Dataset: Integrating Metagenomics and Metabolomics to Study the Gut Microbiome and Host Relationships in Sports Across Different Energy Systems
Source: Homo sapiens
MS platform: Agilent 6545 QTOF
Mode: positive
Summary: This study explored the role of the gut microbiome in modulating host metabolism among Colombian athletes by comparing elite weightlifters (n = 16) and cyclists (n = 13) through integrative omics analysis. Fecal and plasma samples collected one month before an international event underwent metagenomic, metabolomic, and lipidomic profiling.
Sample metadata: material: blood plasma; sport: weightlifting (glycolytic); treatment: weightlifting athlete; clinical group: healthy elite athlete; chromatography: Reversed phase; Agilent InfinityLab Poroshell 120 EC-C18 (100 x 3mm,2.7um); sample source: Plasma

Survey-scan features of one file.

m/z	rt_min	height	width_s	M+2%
391.357	15.87	6.1e3	11	-
773.653	15.87	2.7e3	14	-
755.570	15.87	1.6e3	14	-
864.505	15.87	1.5e3	21	-
680.483	15.87	1.5e3	8	-
184.087	15.89	4.6e3	34	-
800.643	15.89	2.9e3	7	-
736.576	15.89	2.8e3	79	-
485.399	15.89	2.8e3	6	-
408.336	15.89	2.3e3	9	-
726.631	15.89	1.7e3	7	-
848.554	15.91	7.1e3	98	-
313.168	15.91	7.1e3	5	-
354.194	15.91	5.9e3	4	-
395.221	15.91	5.4e3	4	-
823.542	15.91	4.9e3	13	-
754.580	15.91	3.5e3	33	-
824.614	15.91	2.8e3	29	-
846.627	15.91	2.3e3	9	-
842.602	15.91	1.9e3	7	-
872.554	15.91	1.8e3	24	-
876.683	15.91	1.7e3	10	-
573.450	15.91	1.6e3	6	-
212.238	15.91	1.6e3	13	-
565.405	15.92	5.2e3	9	-
742.535	15.92	4.7e3	11	-
360.324	15.92	3.8e3	8	-
303.305	15.92	3.5e3	9	-
142.123	15.92	3.2e3	7	-
170.154	15.92	3.0e3	7	-
441.299	15.92	2.6e3	30	-
778.576	15.92	2.6e3	52	-
203.143	15.92	2.3e3	4	-
826.563	15.92	2.0e3	35	-
340.393	15.92	2.0e3	11	-
728.565	15.92	1.8e3	9	-
861.620	15.92	1.6e3	12	-
635.483	15.92	1.5e3	7	-
150.027	15.92	1.5e3	6	-
422.304	15.94	7.5e3	9	-
